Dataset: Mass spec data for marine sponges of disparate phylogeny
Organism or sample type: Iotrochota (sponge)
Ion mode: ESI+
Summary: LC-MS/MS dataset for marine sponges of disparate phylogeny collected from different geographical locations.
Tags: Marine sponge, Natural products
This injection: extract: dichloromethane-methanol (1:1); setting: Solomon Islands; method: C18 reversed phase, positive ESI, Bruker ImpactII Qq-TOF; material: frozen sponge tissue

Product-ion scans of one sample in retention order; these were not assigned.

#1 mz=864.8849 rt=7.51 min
{95.0610, 3}
{96.0557, 2}
{98.0710, 3}
{110.0713, 100}
{111.0740, 2}
{125.0817, 3}
{127.0979, 3}
{294.8776, 3}
{420.9394, 3}
{422.9370, 4}
{444.9509, 3}
{446.9477, 4}
{502.0090, 3}
{504.0086, 3}
{527.9860, 7}
{529.9857, 7}
{864.8821, 8}

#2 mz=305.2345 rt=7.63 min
{98.0716, 4}
{110.0714, 100}
{111.0738, 3}
{127.0979, 3}
{305.2335, 41}

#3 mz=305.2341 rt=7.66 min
{98.0715, 3}
{110.0711, 100}
{111.0742, 3}
{305.2333, 35}

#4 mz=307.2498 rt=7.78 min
{98.0717, 4}
{110.0714, 100}
{111.0749, 4}
{307.2493, 52}

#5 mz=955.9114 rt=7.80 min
{109.0636, 4}
{110.0713, 100}
{111.0769, 8}
{148.0742, 2}
{202.0843, 3}
{203.0927, 12}
{204.0981, 3}
{205.1085, 93}
{206.1112, 11}
{526.0271, 3}
{890.9039, 2}
{935.9026, 5}
{937.9019, 8}
{938.9047, 2}
{939.8986, 5}
{951.9153, 2}
{953.9126, 16}
{955.9125, 25}

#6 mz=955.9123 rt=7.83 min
{109.0639, 4}
{110.0712, 100}
{111.0769, 8}
{148.0744, 2}
{203.0926, 13}
{204.0981, 3}
{205.1083, 98}
{206.1112, 10}
{526.0284, 3}
{552.0077, 2}
{890.9021, 3}
{935.9023, 5}
{937.9001, 7}
{938.9011, 3}
{939.8978, 6}
{951.9133, 2}
{953.9126, 16}
{955.9108, 25}

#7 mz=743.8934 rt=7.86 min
{276.8858, 20}
{278.8838, 45}
{280.8819, 18}
{335.9597, 41}
{336.9610, 6}
{337.9575, 100}
{338.9608, 12}
{339.9554, 40}
{349.8851, 4}
{376.9137, 4}
{378.9116, 9}
{404.9447, 28}
{405.9482, 5}
{406.9426, 68}
{407.9463, 9}
{408.9409, 25}
{741.8947, 49}
{743.8926, 78}

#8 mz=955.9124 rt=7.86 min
{109.0634, 5}
{110.0714, 100}
{111.0768, 7}
{148.0743, 3}
{203.0930, 12}
{204.0974, 3}
{205.1084, 92}
{206.1111, 10}
{526.0268, 3}
{552.0079, 2}
{890.8994, 3}
{935.9036, 5}
{937.9023, 7}
{938.9067, 2}
{939.9005, 4}
{951.9143, 3}
{953.9132, 15}
{955.9125, 22}

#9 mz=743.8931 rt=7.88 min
{276.8859, 21}
{278.8840, 47}
{280.8820, 17}
{335.9598, 45}
{336.9620, 7}
{337.9576, 100}
{338.9606, 12}
{339.9556, 42}
{340.9592, 5}
{349.8851, 4}
{378.9117, 10}
{404.9448, 30}
{405.9483, 5}
{406.9428, 69}
{407.9461, 10}
{408.9409, 29}
{741.8950, 56}
{743.8929, 88}

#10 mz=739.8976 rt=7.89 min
{276.8860, 42}
{278.8839, 42}
{280.8821, 7}
{335.9597, 100}
{336.9622, 11}
{337.9576, 96}
{338.9608, 8}
{339.9559, 14}
{347.8865, 3}
{349.8855, 3}
{376.9136, 9}
{378.9119, 8}
{404.9449, 63}
{405.9478, 8}
{406.9428, 64}
{407.9463, 7}
{408.9412, 10}
{739.8975, 37}

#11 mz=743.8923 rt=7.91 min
{276.8861, 22}
{278.8842, 46}
{280.8824, 17}
{335.9601, 45}
{336.9614, 7}
{337.9579, 100}
{338.9609, 12}
{339.9558, 41}
{376.9136, 5}
{378.9117, 9}
{381.0005, 6}
{404.9449, 30}
{405.9486, 6}
{406.9431, 71}
{407.9463, 10}
{408.9412, 28}
{741.8953, 55}
{743.8930, 88}

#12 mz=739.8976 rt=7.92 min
{276.8862, 43}
{278.8843, 39}
{280.8828, 7}
{335.9598, 100}
{336.9625, 10}
{337.9579, 93}
{338.9611, 9}
{339.9558, 15}
{347.8873, 4}
{376.9142, 8}
{378.9117, 7}
{379.0015, 4}
{404.9454, 67}
{405.9492, 8}
{406.9432, 63}
{407.9462, 6}
{408.9417, 10}
{739.8975, 37}

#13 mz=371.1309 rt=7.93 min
{98.0714, 21}
{110.0714, 76}
{111.0742, 6}
{127.0982, 12}
{199.9657, 5}
{276.8862, 12}
{278.8840, 18}
{280.8824, 8}
{371.1307, 100}

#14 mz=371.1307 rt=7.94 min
{98.0714, 16}
{109.0634, 3}
{110.0715, 71}
{111.0747, 5}
{127.0977, 10}
{276.8864, 8}
{278.8849, 12}
{280.8823, 7}
{371.1301, 100}

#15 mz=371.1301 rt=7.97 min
{98.0714, 13}
{109.0635, 3}
{110.0715, 69}
{111.0734, 3}
{127.0977, 9}
{197.9677, 3}
{276.8859, 7}
{278.8844, 10}
{280.8827, 4}
{293.8955, 3}
{371.1303, 100}

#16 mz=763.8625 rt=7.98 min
{80.0496, 15}
{276.8861, 26}
{278.8839, 62}
{280.8817, 29}
{294.8796, 11}
{337.9584, 12}
{355.9284, 39}
{357.9264, 100}
{358.9280, 11}
{359.9246, 38}
{404.9456, 25}
{406.9426, 55}
{408.9418, 22}
{422.9373, 12}
{759.8858, 21}
{760.8897, 11}
{761.8732, 60}
{763.8638, 85}

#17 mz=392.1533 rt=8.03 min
{98.0709, 15}
{110.0713, 63}
{111.0745, 5}
{127.0977, 4}
{392.1531, 100}

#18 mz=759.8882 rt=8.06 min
{276.8856, 18}
{278.8835, 41}
{280.8818, 14}
{294.8793, 4}
{335.9594, 44}
{336.9608, 6}
{337.9570, 100}
{338.9605, 11}
{339.9553, 40}
{340.9587, 4}
{389.9160, 7}
{395.0154, 7}
{420.9393, 18}
{422.9372, 44}
{423.9404, 6}
{424.9356, 16}
{757.8894, 44}
{759.8876, 69}

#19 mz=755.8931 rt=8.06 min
{276.8857, 35}
{278.8835, 37}
{280.8817, 6}
{335.9591, 100}
{336.9619, 11}
{337.9573, 95}
{338.9602, 8}
{339.9555, 15}
{387.9176, 7}
{389.9155, 7}
{393.0174, 6}
{395.0154, 6}
{420.9396, 39}
{421.9421, 5}
{422.9370, 41}
{423.9409, 4}
{424.9359, 6}
{755.8919, 32}

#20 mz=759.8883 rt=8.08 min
{276.8860, 19}
{278.8840, 39}
{280.8820, 15}
{294.8789, 4}
{335.9597, 44}
{336.9612, 6}
{337.9576, 100}
{338.9608, 12}
{339.9557, 40}
{340.9593, 4}
{389.9163, 8}
{395.0159, 7}
{420.9397, 19}
{422.9377, 45}
{423.9413, 6}
{424.9355, 17}
{757.8901, 47}
{759.8881, 73}

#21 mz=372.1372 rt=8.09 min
{98.0719, 15}
{109.0636, 3}
{110.0714, 71}
{127.0978, 7}
{364.9693, 5}
{370.1324, 9}
{372.1372, 100}

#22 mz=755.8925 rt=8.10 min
{276.8857, 36}
{278.8838, 36}
{280.8822, 5}
{335.9595, 100}
{336.9628, 11}
{337.9575, 96}
{338.9609, 9}
{339.9557, 15}
{387.9177, 7}
{389.9162, 7}
{393.0171, 6}
{395.0158, 6}
{420.9396, 40}
{421.9431, 5}
{422.9377, 38}
{423.9408, 5}
{424.9355, 7}
{755.8921, 31}

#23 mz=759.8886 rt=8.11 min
{276.8864, 18}
{278.8843, 38}
{280.8823, 14}
{294.8793, 4}
{335.9602, 44}
{336.9617, 6}
{337.9580, 100}
{338.9609, 12}
{339.9561, 39}
{340.9598, 4}
{389.9163, 7}
{395.0160, 7}
{420.9405, 17}
{422.9383, 44}
{423.9419, 6}
{424.9363, 15}
{757.8908, 45}
{759.8887, 68}

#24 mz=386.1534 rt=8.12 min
{86.0967, 3}
{98.0715, 12}
{109.0635, 2}
{110.0715, 67}
{111.0739, 4}
{127.0977, 5}
{224.9909, 2}
{226.9890, 3}
{384.1477, 4}
{386.1534, 100}

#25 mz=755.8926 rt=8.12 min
{276.8866, 35}
{278.8842, 34}
{280.8823, 7}
{335.9601, 100}
{336.9624, 11}
{337.9580, 95}
{338.9613, 9}
{339.9558, 16}
{387.9194, 6}
{389.9167, 7}
{393.0181, 7}
{395.0161, 6}
{420.9403, 41}
{421.9442, 5}
{422.9380, 38}
{423.9420, 4}
{424.9369, 6}
{755.8936, 32}

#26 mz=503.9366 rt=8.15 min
{110.0712, 5}
{146.0971, 7}
{147.1040, 20}
{160.1122, 100}
{161.1179, 13}
{264.1747, 20}
{265.1814, 7}
{344.0988, 5}
{346.0983, 5}
{422.0123, 8}
{424.0097, 13}
{501.9390, 24}
{503.9368, 74}

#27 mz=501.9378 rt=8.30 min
{146.0956, 4}
{147.1042, 23}
{160.1118, 100}
{161.1171, 14}
{200.1428, 4}
{264.1744, 21}
{265.1815, 12}
{344.0995, 6}
{422.0120, 12}
{424.0088, 14}
{501.9379, 34}

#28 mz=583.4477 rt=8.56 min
{110.0709, 6}
{137.1200, 6}
{138.1276, 21}
{524.4064, 5}
{583.4467, 100}

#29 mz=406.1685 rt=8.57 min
{98.0715, 13}
{110.0712, 67}
{111.0742, 5}
{127.0982, 7}
{406.1688, 100}

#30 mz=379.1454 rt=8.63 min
{98.0711, 20}
{110.0713, 65}
{127.0974, 11}
{379.1451, 100}

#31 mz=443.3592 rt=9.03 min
{82.0650, 5}
{125.0707, 8}
{128.0703, 13}
{142.0882, 6}
{145.0977, 7}
{443.3593, 100}

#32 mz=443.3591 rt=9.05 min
{82.0649, 6}
{100.0761, 5}
{125.0698, 5}
{128.0700, 16}
{145.0965, 8}
{171.0768, 4}
{185.0917, 5}
{443.3587, 100}

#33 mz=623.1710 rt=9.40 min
{95.0855, 8}
{282.2787, 14}
{293.8936, 4}
{350.9521, 12}
{352.9489, 7}
{396.9573, 33}
{397.9620, 5}
{398.9552, 17}
{540.0065, 5}
{620.1774, 14}
{621.1714, 100}
{623.1701, 50}

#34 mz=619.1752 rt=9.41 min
{95.0858, 13}
{282.2789, 27}
{348.9525, 13}
{350.9532, 18}
{394.9590, 36}
{396.9576, 59}
{398.9556, 8}
{540.0056, 10}
{619.1736, 100}

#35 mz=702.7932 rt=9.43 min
{84.0441, 19}
{171.9512, 19}
{173.9492, 18}
{240.9727, 24}
{242.9716, 17}
{278.8651, 15}
{280.8632, 38}
{292.8803, 44}
{294.8783, 100}
{296.8766, 41}
{319.8740, 17}
{330.8595, 14}
{332.8581, 30}
{363.8995, 30}
{389.9157, 24}
{420.9391, 33}
{422.9373, 79}
{424.9348, 29}

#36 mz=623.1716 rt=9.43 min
{95.0852, 5}
{282.2794, 12}
{350.9528, 13}
{352.9506, 6}
{396.9577, 35}
{397.9631, 5}
{398.9555, 20}
{540.0065, 5}
{620.1768, 14}
{621.1716, 100}
{623.1693, 52}

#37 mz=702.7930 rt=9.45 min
{84.0443, 25}
{171.9514, 18}
{173.9490, 21}
{240.9723, 21}
{242.9710, 23}
{278.8649, 14}
{280.8630, 45}
{282.8612, 17}
{292.8805, 43}
{294.8780, 100}
{296.8765, 42}
{319.8748, 15}
{332.8574, 32}
{363.8997, 28}
{389.9161, 23}
{420.9392, 30}
{422.9376, 76}
{424.9349, 35}

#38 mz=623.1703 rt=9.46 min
{95.0855, 7}
{110.0705, 5}
{282.2787, 13}
{350.9523, 11}
{352.9517, 6}
{396.9579, 32}
{398.9563, 15}
{540.0080, 6}
{620.1777, 12}
{621.1729, 100}
{623.1705, 48}

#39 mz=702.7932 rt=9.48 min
{84.0440, 27}
{171.9514, 22}
{173.9492, 22}
{240.9728, 21}
{242.9708, 23}
{278.8655, 17}
{280.8634, 41}
{292.8802, 40}
{294.8787, 100}
{296.8762, 38}
{319.8741, 22}
{330.8603, 14}
{332.8583, 31}
{363.8999, 23}
{389.9159, 22}
{420.9386, 26}
{422.9368, 71}
{424.9355, 25}

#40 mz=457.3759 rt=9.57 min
{116.0701, 7}
{125.0703, 6}
{128.0701, 17}
{142.0974, 7}
{145.0974, 12}
{171.0765, 6}
{457.3748, 100}

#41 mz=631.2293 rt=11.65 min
{110.0712, 5}
{276.8855, 18}
{278.8840, 37}
{280.8819, 16}
{294.2787, 37}
{295.2817, 8}
{335.9590, 49}
{336.9631, 7}
{337.9569, 100}
{338.9607, 12}
{339.9554, 48}
{629.2302, 38}
{631.2297, 73}

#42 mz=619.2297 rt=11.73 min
{276.8852, 21}
{278.8835, 34}
{280.8820, 16}
{282.2791, 37}
{283.2816, 6}
{335.9592, 48}
{336.9617, 6}
{337.9569, 100}
{338.9597, 10}
{339.9550, 46}
{340.9585, 5}
{540.0045, 4}
{617.2302, 35}
{619.2285, 70}

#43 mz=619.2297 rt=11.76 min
{110.0712, 2}
{276.8855, 17}
{278.8836, 32}
{279.8876, 3}
{280.8815, 14}
{282.2789, 33}
{283.2828, 5}
{335.9591, 45}
{336.9624, 5}
{337.9568, 100}
{338.9602, 13}
{339.9549, 44}
{340.9578, 4}
{540.0078, 2}
{617.2305, 24}
{619.2285, 51}

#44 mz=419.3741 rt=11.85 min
{96.0553, 8}
{124.0868, 100}
{125.0891, 7}
{141.1134, 17}
{419.3744, 89}

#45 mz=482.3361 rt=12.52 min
{97.0282, 16}
{226.0593, 14}
{251.1581, 48}
{260.1638, 26}
{463.3617, 71}
{464.3648, 15}
{482.3353, 100}

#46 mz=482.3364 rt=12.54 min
{251.1585, 50}
{260.1636, 27}
{463.3630, 81}
{464.3653, 34}
{482.3352, 100}

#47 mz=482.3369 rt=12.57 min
{251.1588, 50}
{260.1628, 28}
{463.3640, 70}
{464.3676, 20}
{482.3368, 100}

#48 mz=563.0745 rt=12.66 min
{98.0715, 35}
{110.0715, 100}
{111.0745, 9}
{127.0979, 23}
{137.0827, 5}
{227.9485, 7}
{240.9737, 6}
{242.9718, 8}
{291.8549, 7}
{292.8819, 24}
{294.8794, 77}
{295.8831, 9}
{296.8777, 43}
{332.8577, 6}
{544.0643, 5}
{545.0635, 5}
{560.5758, 21}
{561.0793, 10}

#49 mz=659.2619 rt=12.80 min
{184.0739, 11}
{276.8857, 16}
{278.8841, 33}
{280.8816, 11}
{322.3097, 27}
{323.3151, 6}
{335.9589, 53}
{336.9619, 6}
{337.9571, 100}
{338.9601, 12}
{339.9551, 42}
{340.9575, 4}
{657.2623, 30}
{659.2597, 57}

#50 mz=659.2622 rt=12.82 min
{168.0784, 4}
{184.0727, 7}
{276.8860, 14}
{278.8839, 24}
{280.8824, 12}
{322.3105, 28}
{323.3127, 6}
{335.9593, 46}
{336.9624, 7}
{337.9573, 100}
{338.9610, 11}
{339.9556, 39}
{340.9602, 4}
{657.2621, 26}
{659.2606, 61}

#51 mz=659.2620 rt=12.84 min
{168.0792, 5}
{184.0734, 6}
{276.8852, 16}
{278.8834, 25}
{280.8818, 13}
{322.3102, 31}
{323.3137, 6}
{335.9590, 48}
{336.9630, 7}
{337.9571, 100}
{338.9600, 12}
{339.9552, 41}
{340.9590, 3}
{657.2611, 23}
{659.2598, 44}

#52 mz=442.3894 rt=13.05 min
{85.0284, 46}
{442.3885, 100}

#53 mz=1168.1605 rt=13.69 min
{112.0504, 5}
{124.0503, 100}
{125.0535, 6}
{141.0773, 15}
{294.8790, 5}
{374.9338, 22}
{375.9380, 4}
{376.9319, 49}
{377.9347, 6}
{378.9304, 18}
{420.9398, 4}
{421.9544, 5}
{422.9377, 7}
{424.9354, 4}
{715.8257, 4}
{1136.1337, 4}
{1166.1628, 7}
{1168.1613, 10}

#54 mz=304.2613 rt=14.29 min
{79.0541, 41}
{81.0703, 65}
{91.0545, 62}
{93.0698, 100}
{95.0855, 83}
{105.0704, 95}
{107.0856, 69}
{109.1011, 44}
{117.0690, 48}
{119.0852, 70}
{121.1013, 98}
{133.1012, 54}
{135.1167, 53}
{147.1166, 47}
{221.1544, 75}
{269.2256, 47}
{287.2371, 84}
{304.2609, 56}

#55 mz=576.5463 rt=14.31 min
{95.0857, 4}
{98.0709, 5}
{110.0714, 16}
{112.0760, 4}
{129.0551, 4}
{224.2006, 100}
{225.2036, 14}
{238.2163, 9}
{292.8810, 6}
{294.8787, 14}
{296.8770, 5}
{308.2942, 4}
{322.3102, 12}
{336.3255, 8}
{421.3677, 25}
{422.3717, 8}
{574.5309, 6}
{576.5464, 89}

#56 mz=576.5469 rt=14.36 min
{110.0710, 10}
{112.0750, 3}
{129.0540, 4}
{224.2006, 100}
{225.2039, 15}
{238.2161, 6}
{292.8801, 4}
{294.8784, 7}
{295.2756, 3}
{308.2954, 4}
{322.3105, 15}
{323.3127, 3}
{336.3257, 7}
{410.4098, 3}
{421.3672, 20}
{422.3712, 6}
{574.5291, 4}
{576.5452, 95}

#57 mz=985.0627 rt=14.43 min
{292.8812, 8}
{294.8796, 13}
{296.8759, 5}
{374.9341, 47}
{375.9367, 6}
{376.9315, 100}
{377.9352, 12}
{378.9296, 36}
{420.9393, 8}
{422.9366, 16}
{424.9356, 7}
{627.1431, 6}
{629.1401, 15}
{630.1450, 6}
{631.1385, 7}
{646.1667, 8}
{966.0367, 5}
{970.0317, 5}

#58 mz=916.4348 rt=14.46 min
{184.0734, 4}
{210.1855, 7}
{212.2005, 100}
{213.2039, 13}
{226.2156, 3}
{282.2790, 25}
{283.2815, 5}
{326.2790, 4}
{633.1645, 3}
{635.1609, 6}
{637.1596, 2}
{914.4332, 15}
{916.4340, 29}

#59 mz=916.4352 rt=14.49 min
{155.1175, 2}
{184.0747, 2}
{210.1853, 3}
{212.2008, 100}
{213.2041, 14}
{226.2162, 3}
{282.2791, 23}
{283.2824, 5}
{300.3004, 1}
{326.2799, 5}
{633.1639, 3}
{635.1639, 5}
{636.1673, 2}
{637.1611, 2}
{914.4368, 14}
{916.4352, 30}

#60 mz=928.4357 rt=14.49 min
{204.0867, 4}
{212.2010, 15}
{224.2008, 100}
{225.2041, 14}
{282.2794, 25}
{283.2825, 4}
{294.2788, 5}
{338.2812, 6}
{647.1650, 6}
{926.4367, 16}
{928.4349, 31}

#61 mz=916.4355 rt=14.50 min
{155.1180, 2}
{184.0725, 2}
{210.1846, 4}
{212.2006, 100}
{213.2041, 13}
{282.2793, 23}
{283.2816, 5}
{326.2798, 4}
{633.1633, 3}
{635.1640, 5}
{636.1672, 1}
{637.1624, 2}
{914.4367, 15}
{916.4348, 32}

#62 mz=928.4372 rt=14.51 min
{155.1176, 3}
{184.0730, 3}
{204.0867, 7}
{212.2008, 14}
{224.2006, 100}
{225.2043, 12}
{282.2790, 22}
{283.2820, 5}
{294.2804, 3}
{338.2799, 3}
{647.1632, 5}
{648.1666, 3}
{926.4363, 14}
{928.4349, 34}

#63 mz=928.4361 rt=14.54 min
{184.0732, 2}
{204.0867, 6}
{212.2006, 8}
{224.2007, 100}
{225.2040, 16}
{282.2794, 22}
{283.2830, 4}
{294.2790, 2}
{338.2803, 4}
{647.1637, 5}
{649.1617, 3}
{926.4359, 14}
{928.4355, 28}

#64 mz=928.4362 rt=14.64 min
{184.0731, 7}
{204.0864, 12}
{210.1848, 7}
{212.1998, 6}
{224.2002, 100}
{225.2037, 17}
{282.2789, 24}
{283.2826, 5}
{338.2805, 6}
{647.1628, 5}
{926.4335, 15}
{928.4340, 33}

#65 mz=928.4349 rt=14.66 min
{184.0738, 8}
{204.0865, 12}
{210.1855, 16}
{212.2005, 6}
{224.2008, 100}
{225.2040, 13}
{282.2793, 23}
{283.2839, 5}
{338.2803, 6}
{647.1664, 6}
{926.4365, 15}
{928.4354, 33}

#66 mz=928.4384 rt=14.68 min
{204.0862, 14}
{210.1856, 20}
{212.2009, 5}
{224.2010, 100}
{225.2039, 13}
{282.2789, 22}
{296.2949, 6}
{926.4354, 15}
{928.4358, 33}

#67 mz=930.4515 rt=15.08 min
{204.0861, 10}
{210.1844, 7}
{212.2006, 100}
{213.2044, 14}
{226.2168, 12}
{296.2947, 29}
{297.2986, 5}
{326.2800, 5}
{635.1609, 5}
{928.4497, 17}
{930.4507, 28}

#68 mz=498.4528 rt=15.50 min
{85.0285, 54}
{498.4510, 100}

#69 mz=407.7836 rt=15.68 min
{86.0965, 13}
{125.0001, 12}
{184.0735, 100}
{185.0750, 8}
{393.7862, 11}
{398.7787, 6}
{407.7833, 38}

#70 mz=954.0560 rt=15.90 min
{276.8859, 9}
{278.8842, 18}
{294.2796, 86}
{294.8795, 8}
{295.2828, 18}
{361.9209, 12}
{376.9505, 22}
{378.9480, 55}
{380.9458, 21}
{405.9596, 9}
{613.1638, 41}
{614.1672, 13}
{615.1623, 100}
{616.1653, 29}
{617.1612, 41}
{618.1634, 10}
{642.1724, 19}
{644.1730, 8}

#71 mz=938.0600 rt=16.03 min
{84.0447, 8}
{95.0862, 8}
{109.1017, 6}
{276.8859, 22}
{278.8839, 25}
{282.2792, 9}
{292.8813, 7}
{294.8787, 8}
{359.9232, 18}
{361.9210, 21}
{376.9493, 29}
{378.9483, 31}
{601.1635, 83}
{602.1669, 20}
{603.1620, 100}
{604.1648, 17}
{605.1604, 18}
{630.1723, 7}

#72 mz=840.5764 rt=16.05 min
{98.0965, 2}
{168.0780, 3}
{184.0729, 100}
{185.0762, 6}
{196.0732, 21}
{822.5627, 7}
{823.5671, 3}
{840.5723, 12}

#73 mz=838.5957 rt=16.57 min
{150.0673, 3}
{168.0785, 100}
{169.0824, 7}
{184.0735, 55}
{185.0782, 4}
{820.5859, 7}
{821.5905, 4}
{836.5823, 4}
{838.5975, 10}

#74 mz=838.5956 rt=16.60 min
{168.0785, 100}
{169.0817, 5}
{184.0733, 90}
{185.0777, 5}
{820.5873, 7}
{838.5939, 11}
